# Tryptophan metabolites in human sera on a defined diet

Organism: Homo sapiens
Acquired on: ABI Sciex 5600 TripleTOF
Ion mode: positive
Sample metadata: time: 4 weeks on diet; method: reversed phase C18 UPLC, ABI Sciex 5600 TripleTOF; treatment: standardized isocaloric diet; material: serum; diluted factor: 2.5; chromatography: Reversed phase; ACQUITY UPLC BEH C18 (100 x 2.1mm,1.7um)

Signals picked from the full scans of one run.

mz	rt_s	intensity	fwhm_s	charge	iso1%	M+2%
92.044	890	7.8e1	16	-	-	-
493.397	892	6.8e2	16	2	44	-
482.401	892	4.6e2	11	2	33	-
409.317	892	4.3e2	32	2	53	-
250.206	892	3.6e2	25	-	-	-
497.405	892	2.7e2	21	-	-	-
266.203	892	2.5e2	14	-	-	-
211.192	892	2.3e2	14	-	-	-
422.313	892	2.2e2	28	-	-	-
387.301	892	2.2e2	39	-	-	-
493.067	892	1.9e2	23	-	-	-
490.919	892	1.4e2	18	-	-	-
402.821	892	1.4e2	39	-	-	-
405.340	892	1.4e2	23	-	-	-
341.309	892	1.1e2	28	-	-	-
447.436	892	1.1e2	39	-	-	-
363.323	892	1.1e2	16	-	-	-
95.092	895	5.3e2	12	-	-	-
498.394	895	3.4e2	18	3	77	-
251.228	895	2.9e2	30	1	22	-
121.111	895	1.7e2	37	-	-	-
485.370	897	6.3e2	37	3	47	-
407.291	897	4.7e2	23	-	-	-
437.330	897	1.5e2	55	-	-	-
327.287	897	1.5e2	21	-	-	-
420.368	897	1.3e2	46	-	-	-
163.127	899	6.1e2	9	-	-	-
294.275	899	4.4e2	9	-	-	-
81.076	899	3.5e2	14	-	-	-
137.107	899	3.0e2	9	-	-	-
296.292	899	2.6e2	9	-	-	-
147.130	899	2.2e2	7	-	-	-
327.291	899	2.2e2	18	-	-	-
123.127	899	2.2e2	14	-	-	-
460.386	899	2.2e2	14	2	48	-
85.071	899	1.5e2	18	-	-	-
481.401	902	2.9e2	14	-	-	-
496.404	902	2.2e2	28	-	-	-
489.396	902	1.6e2	18	-	-	-
351.344	902	1.3e2	16	-	-	-
